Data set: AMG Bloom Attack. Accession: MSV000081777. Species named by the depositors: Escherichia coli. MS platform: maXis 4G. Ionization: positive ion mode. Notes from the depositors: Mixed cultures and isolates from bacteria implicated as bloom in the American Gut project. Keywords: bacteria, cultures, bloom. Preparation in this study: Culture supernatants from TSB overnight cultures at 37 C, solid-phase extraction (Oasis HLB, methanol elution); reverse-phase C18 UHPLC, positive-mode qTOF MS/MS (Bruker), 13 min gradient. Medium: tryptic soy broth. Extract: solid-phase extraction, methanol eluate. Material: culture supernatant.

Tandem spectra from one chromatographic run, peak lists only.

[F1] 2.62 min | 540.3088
86.0965 234
141.1024 102
155.1175 150
183.1132 98
183.1489 151
200.1400 632
201.1411 78
211.1449 108
215.1397 1000
216.1441 99
228.1345 132
308.1973 97
316.1866 71
417.7388 103

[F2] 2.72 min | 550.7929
120.0811 51
136.0756 306
155.0820 208
183.1495 96
213.0881 104
217.1340 146
230.1140 1000
231.1167 103
235.1451 162
245.1286 101
252.1341 54
263.1398 75
337.2249 135
365.2198 189

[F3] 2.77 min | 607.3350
86.0967 80
136.0761 209
155.0818 152
183.1495 111
185.1654 110
213.0871 78
213.1597 110
217.1336 148
230.1142 1000
231.1182 137
245.1299 80
337.2224 78
365.2206 107
594.3239 76

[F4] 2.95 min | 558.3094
86.0959 205
134.0222 132
151.0506 727
152.0349 223
163.0502 357
167.1172 98
183.1488 194
200.1439 127
211.1450 159
215.1389 472
219.1147 457
236.1411 1000
237.1288 240
264.1360 402

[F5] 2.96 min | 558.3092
86.0962 178
151.0494 535
152.0331 238
163.0500 290
177.1000 212
183.1515 357
215.1395 457
219.1145 480
229.1552 189
236.1400 1000
237.1264 250
264.1355 569
265.1378 149
329.1448 105

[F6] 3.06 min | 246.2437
88.0747 86
115.0535 75
118.0526 83
120.0838 147
122.0892 78
129.0701 72
131.0288 75
154.0702 125
156.0801 111
167.0743 78
197.1206 86
202.2197 81
220.0827 72
246.2459 1000

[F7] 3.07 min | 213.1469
97.0822 48
99.0553 24
114.0931 38
115.0972 35
128.0908 43
139.1328 23
155.0766 57
166.0312 38
183.1571 37
184.0738 38
185.1708 33
195.0884 29
211.1394 27
213.1462 1000

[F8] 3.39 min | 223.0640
109.0761 532
114.0700 511
139.9644 511
155.0222 575
159.9641 553
160.9555 468
177.9819 468
179.0016 511
194.9939 511
196.9790 851
207.0328 532
208.0361 489
209.0133 1000
210.0105 489

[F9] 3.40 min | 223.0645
79.0562 257
101.9513 209
134.9337 219
143.0794 295
144.0680 209
159.9703 352
169.0220 190
177.0490 314
180.9704 276
195.0097 209
195.9778 314
196.9749 628
209.0196 409
223.0649 1000

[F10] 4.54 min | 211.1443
86.0975 107
98.0584 125
114.0920 71
127.0909 43
134.0159 48
140.1423 48
149.9407 66
150.0701 50
154.0719 91
154.9452 46
162.0096 39
183.1559 153
187.9697 48
211.1470 1000

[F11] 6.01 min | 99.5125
74.9382 33
78.9998 32
83.9980 74
88.0027 149
88.0211 93
88.0359 26
88.0751 45
89.0026 35
92.9505 41
96.0075 113
96.9459 40
97.0098 1000
98.0092 147

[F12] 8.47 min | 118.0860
94.9432 88
118.0857 1000

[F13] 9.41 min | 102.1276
101.0692 160
102.0739 150
102.1063 48
102.1277 1000

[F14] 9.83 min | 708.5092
251.0465 45
327.0773 143
383.1404 89
439.2021 198
440.2029 47
495.2679 297
496.2697 119
551.3297 87
607.3894 290
608.3931 83
663.4539 1000
664.4554 398
665.4583 84
708.5095 96

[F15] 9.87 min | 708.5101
251.0479 64
327.0764 149
383.1423 72
439.2024 205
440.2031 56
495.2650 387
496.2708 110
551.3275 99
607.3919 282
608.3946 105
663.4527 1000
664.4564 413
665.4577 101
708.5073 100

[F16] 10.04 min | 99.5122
79.0193 24
87.0040 229
88.0042 409
88.0262 41
89.0008 119
90.9566 37
93.9472 24
96.0079 110
97.0095 1000
98.0058 125

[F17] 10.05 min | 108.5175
78.0009 102
85.0075 26
86.0072 141
87.0040 954
88.0042 30
89.0021 27
90.9483 45
95.0126 85
96.0088 1000
97.0086 121
99.0123 48
99.9498 37
104.0025 27
105.0123 90

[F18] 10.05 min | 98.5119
77.9976 50
86.0035 41
87.0037 817
88.0030 300
89.0018 65
95.0085 38
96.0101 1000
97.0071 240

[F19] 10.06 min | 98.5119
77.9986 55
82.9966 21
86.0064 37
87.0039 1000
88.0066 41
90.9489 26
95.0129 26
95.9828 21
96.0088 850
97.0094 78

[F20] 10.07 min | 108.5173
77.9993 50
86.0048 21
87.0039 970
95.0109 88
96.0095 1000
97.0097 72
99.9536 21
105.0151 93

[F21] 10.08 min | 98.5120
77.9983 64
86.0069 27
87.0039 1000
88.0053 29
95.0126 28
96.0094 876
97.0088 82

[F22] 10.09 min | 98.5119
77.9962 37
79.0797 24
86.0040 56
87.0042 1000
88.0040 57
89.9611 26
90.9483 36
91.9985 23
95.0114 30
95.8813 20
95.9885 30
96.0092 904
97.0098 45

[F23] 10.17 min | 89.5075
77.9992 64
86.0065 68
87.0039 1000

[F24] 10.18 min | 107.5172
74.9807 72
77.0007 188
86.0068 1000
86.8989 89
87.0045 984
88.9285 129
95.0114 761
95.1232 64
96.0091 633
97.0101 59
98.0139 123
104.0163 279
106.0171 86

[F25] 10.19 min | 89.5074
77.9999 54
86.0059 61
87.0041 1000

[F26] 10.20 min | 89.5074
77.9992 81
86.0057 65
87.0042 1000
88.0044 21

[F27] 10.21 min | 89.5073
77.9998 53
86.0068 28
87.0040 1000

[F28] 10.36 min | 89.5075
76.5167 82
77.9969 153
84.5010 27
86.0040 114
87.0040 1000
87.5057 56

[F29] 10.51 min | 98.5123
87.0023 634
87.0675 157
90.9478 107
95.0118 139
96.0097 1000

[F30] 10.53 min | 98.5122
87.0040 1000
90.9511 43
96.0084 649
96.0432 30

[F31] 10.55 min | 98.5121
86.0069 104
87.0032 455
87.0830 45
96.0093 1000
97.0057 104

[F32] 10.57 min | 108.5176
78.0225 49
86.0068 100
87.0042 767
95.0168 113
96.0093 1000
97.9928 30
105.0152 81

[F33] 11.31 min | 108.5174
86.0065 165
87.0042 522
95.0117 115
96.0097 1000
97.0127 77
99.0247 115
99.9372 61
105.0134 91

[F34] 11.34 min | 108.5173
77.9998 110
80.0574 78
82.9968 99
87.0029 844
95.0107 121
96.0096 1000
99.9488 106
106.0147 113

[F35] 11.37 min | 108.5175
86.0017 109
87.0050 1000
87.0278 91
90.9079 69
96.0095 879
97.0066 120
98.9432 88
104.9909 109
105.0137 109

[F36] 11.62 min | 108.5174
77.9994 204
86.0098 226
87.0039 934
96.0090 1000

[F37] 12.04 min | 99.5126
74.9403 101
87.0045 139
88.0045 273
89.0013 221
93.0040 127
97.0099 1000
98.0066 288

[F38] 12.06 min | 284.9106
74.9354 214
115.9654 185
148.9632 232
210.8850 319
228.8932 149
231.8960 221
233.9004 163
243.8889 181
249.8976 167
256.8861 207
261.8964 1000
263.8987 163
279.9036 804
280.8918 156

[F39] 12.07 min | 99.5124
88.0038 612
97.0092 1000
98.0105 101

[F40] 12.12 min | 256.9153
77.0066 132
95.0885 118
117.9572 118
171.9866 123
178.9709 103
193.9137 172
197.1057 147
202.8650 127
210.8848 206
216.9184 240
233.9003 1000
234.8977 279
251.9053 172
253.9292 191

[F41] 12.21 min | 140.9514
82.0265 117
88.9497 46
105.0359 71
115.9486 57
116.9751 98
118.9477 54
131.9345 68
140.9511 1000

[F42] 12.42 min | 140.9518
78.9978 169
83.9292 75
90.9479 95
96.9730 114
96.9957 119
100.9420 75
108.9573 60
111.0256 144
113.9688 119
118.9320 65
123.0520 139
129.0236 139
131.9538 214
140.9522 1000

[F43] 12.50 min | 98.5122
77.9984 229
80.0100 49
87.0050 774
87.0841 70
88.9562 55
89.0285 101
96.0110 1000
97.0007 55

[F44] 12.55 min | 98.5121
77.9977 100
86.0077 63
87.0043 907
90.9489 79
95.0145 63
96.0096 1000
96.0331 32
96.1200 43

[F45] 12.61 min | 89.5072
77.4992 59
86.0062 177
86.5074 99
87.0034 1000
87.5085 79

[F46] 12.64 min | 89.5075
78.0008 47
86.0087 82
86.5057 83
87.0045 1000
87.5042 73

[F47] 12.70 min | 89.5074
76.9980 25
78.0001 61
86.0068 50
87.0042 1000
87.0930 23

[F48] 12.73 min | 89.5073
77.9985 38
86.0050 55
87.0041 1000
87.0534 23

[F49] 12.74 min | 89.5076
77.0003 31
77.9983 83
86.0062 132
87.0041 1000
87.0657 25

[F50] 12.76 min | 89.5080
77.9985 79
86.0065 66
87.0043 1000
87.0680 28
88.0055 35

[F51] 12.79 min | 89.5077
77.9987 60
86.0068 75
87.0046 1000

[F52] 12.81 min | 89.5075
81.9355 36
86.0068 109
87.0050 1000
87.0941 60

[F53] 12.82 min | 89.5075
86.0096 137
87.0053 1000
